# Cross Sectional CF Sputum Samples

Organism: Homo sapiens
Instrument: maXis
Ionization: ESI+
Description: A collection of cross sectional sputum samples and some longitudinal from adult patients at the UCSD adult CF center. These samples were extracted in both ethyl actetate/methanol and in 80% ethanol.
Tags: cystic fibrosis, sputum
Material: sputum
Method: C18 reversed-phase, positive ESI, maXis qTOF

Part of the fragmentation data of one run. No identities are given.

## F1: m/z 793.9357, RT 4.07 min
strong (>30%): 564.2812 790.4437 791.4081 793.9444
medium (5-30%): 117.9668 132.1053 229.1550 230.1513 243.1316 302.1333 344.1720 529.3033 659.3483 789.4344

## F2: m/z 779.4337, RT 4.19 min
strong (>30%): 213.1587 229.1555 342.1966 441.2744 489.2642 588.3334 588.5319
medium (5-30%): 185.1642 230.1546 242.1408 263.1402 486.2748 565.3149 776.4349

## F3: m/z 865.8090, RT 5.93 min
strong (>30%): 437.1903 438.2009 453.1680
medium (5-30%): 84.0425 136.1018 203.1037 356.4168 367.1169 372.1902 453.3760 454.1629 455.1627 528.9885 596.3614

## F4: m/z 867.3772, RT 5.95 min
strong (>30%): 437.1938 453.1668
medium (5-30%): 150.9750 169.1358 194.9125 213.0939 237.1311 349.2101 402.8710 438.1958 454.1688 455.1731 553.3063 624.2389

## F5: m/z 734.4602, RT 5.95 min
strong (>30%): 437.1909 438.1949
medium (5-30%): 86.0978 103.0505 110.0718 120.0772 136.0721 184.0750 231.0331 271.2297 328.0000 379.1779 468.2513 471.2198

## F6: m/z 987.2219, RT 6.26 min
strong (>30%): 358.1707
medium (5-30%): 104.1066 168.0334 212.0994 244.0996 267.7409 359.1725 437.1971 471.2503 472.2469 494.3166 516.3093 751.4777 921.9905

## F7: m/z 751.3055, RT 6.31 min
strong (>30%): 337.1034 437.1913
medium (5-30%): 104.1187 145.0522 150.9114 255.0128 320.9598 338.1012 339.1137 348.7494 438.1963 439.1962 571.4694 662.1624

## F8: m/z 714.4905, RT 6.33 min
strong (>30%): 282.2765
medium (5-30%): 135.0854 234.0580 264.2638 282.3197 283.2810 299.1488 300.2903 301.2916 311.1740 437.1932 495.2390 522.2607
weak (<5%): 193.1926

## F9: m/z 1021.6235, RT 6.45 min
strong (>30%): 520.3386 521.3471 542.3206 543.3157 544.3372
medium (5-30%): 104.1060 316.3187 337.2778 461.2701 469.2972 502.2957 502.3733 546.3469 705.2328

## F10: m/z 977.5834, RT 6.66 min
strong (>30%): 313.2734 454.2938 455.2943
medium (5-30%): 339.2920 340.2962 393.2393 436.2822 456.3016 459.2499 496.3321 518.3400 519.3155 524.3110
weak (<5%): 437.2899

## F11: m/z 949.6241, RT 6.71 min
strong (>30%): 496.3401 497.3484
medium (5-30%): 104.1056 129.1050 184.0732 452.1827 459.2470 460.2586 497.4005 497.4448 498.3481 518.3147 519.3242 524.3119

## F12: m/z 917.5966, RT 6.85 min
strong (>30%): 339.2918 438.2966 480.3069
medium (5-30%): 308.2950 419.2556 439.2996 440.3166 462.2995 480.1815 481.3117 482.3609 485.2639 504.3542 544.3369

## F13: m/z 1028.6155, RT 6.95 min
strong (>30%): 522.3505 544.3354 545.3380
medium (5-30%): 104.1094 184.0724 400.8583 502.3215 504.3379 510.3553 523.3551 546.2815 546.3385 548.3695 572.3681

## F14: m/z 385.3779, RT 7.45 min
strong (>30%): 324.3242 325.3249
medium (5-30%): 92.0518 97.1029 119.0827 123.0821 249.1475 256.8180 273.0757 287.1582 320.9419 324.3949 367.3752 368.3971

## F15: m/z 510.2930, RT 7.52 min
strong (>30%): 167.9783 449.2371 510.2947
medium (5-30%): 85.1045 98.9818 171.0880 182.9782 292.2948 303.2890 341.3020 450.2430 451.2757 507.3298 508.3288

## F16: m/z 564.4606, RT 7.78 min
strong (>30%): 270.2785 564.4567
medium (5-30%): 102.0982 162.0604 167.9796 175.1106 184.0735 217.9794 235.1242 271.2818 288.2950 321.2044 382.2577 382.2987

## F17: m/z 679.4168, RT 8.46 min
strong (>30%): 679.4152
medium (5-30%): 323.1825 325.2105
weak (<5%): 178.9776 184.0708 267.1202 270.9712 271.2462 326.2193 353.2611 368.8022 491.2484 495.4031 677.4030

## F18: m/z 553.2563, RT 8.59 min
strong (>30%): 553.2545
medium (5-30%): 80.9479 95.0882 120.0925 124.9374 135.0047 166.1604 183.1155 197.1420 205.1059 323.0827 421.1938 475.8660 550.6304

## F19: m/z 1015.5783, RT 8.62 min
strong (>30%): 659.2852
medium (5-30%): 216.8947 243.8110 376.3134 377.3276 379.2852 380.2792 542.3719 660.2914 660.3825 661.2890 677.3027 808.5898 809.5793

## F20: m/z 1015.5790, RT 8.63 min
strong (>30%): 379.2804 659.2872 660.2863
medium (5-30%): 179.0945 241.1179 380.2837 382.1523 507.0183 660.3936 660.9812 661.2941 688.9721 782.5483 806.5558

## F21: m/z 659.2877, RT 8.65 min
strong (>30%): 659.2856
medium (5-30%): 135.0000 161.0118 208.8839 221.1281 275.1792 327.1868 373.2284 379.2978 433.1535 455.3291 583.2406 583.3063 621.0493

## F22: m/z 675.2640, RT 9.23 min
strong (>30%): 184.0742
medium (5-30%): 89.0613 137.0824 168.0364 237.1222 253.0985 295.1197 407.1428 408.1452 483.3152 533.3964 537.6240 659.3124 675.2681

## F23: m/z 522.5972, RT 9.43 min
strong (>30%): 522.5966
medium (5-30%): 89.0593 184.0710 187.0993 187.1453 210.1039 221.9240 270.3155 335.1746 339.2891 352.8490 465.2265 482.2099 520.2596

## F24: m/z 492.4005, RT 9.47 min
strong (>30%): 492.4005
medium (5-30%): 81.0659 145.1049 207.0289 209.1912 218.9164 230.0971 251.0401 267.1550 294.1260 298.2535 299.2691 474.2998 490.5475

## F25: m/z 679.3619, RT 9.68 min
strong (>30%): 509.1842 510.1871 565.2451 621.3016 643.2897
medium (5-30%): 215.1419 223.0516 271.2066 272.2028 453.1192 566.2452 622.3151 661.3085 677.4683

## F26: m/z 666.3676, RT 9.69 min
strong (>30%): 509.1819 565.2473 621.3069 622.3140
medium (5-30%): 159.0796 223.0518 241.1982 271.2066 335.1792 433.1554 434.1551 453.1187 623.3154 645.3256

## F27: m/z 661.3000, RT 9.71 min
strong (>30%): 184.0721 643.2904 644.2938
medium (5-30%): 133.0874 134.0201 147.0945 177.0899 241.0623 508.5773 509.1917 621.3135 625.5801 645.2932 661.2989

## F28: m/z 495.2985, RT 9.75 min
strong (>30%): 495.2989
medium (5-30%): 184.0742 190.1515 217.0379 224.2367 254.2430 272.2659 283.2740 311.3633 363.1948 406.2972 418.2567 420.0800 437.2338

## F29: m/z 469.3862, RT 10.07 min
strong (>30%): 172.1146 469.3871
medium (5-30%): 116.0523 117.0556 149.0783 173.1135 186.8956 203.1776 205.1031 222.0486 239.1437 254.2477 286.0282 467.3735

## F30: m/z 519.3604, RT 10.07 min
strong (>30%): 111.1172 190.0230 198.9997 268.3014 326.2898 519.3610
medium (5-30%): 120.0782 147.0657 176.0607 184.0745 206.0640 239.7835 269.3018 285.8365
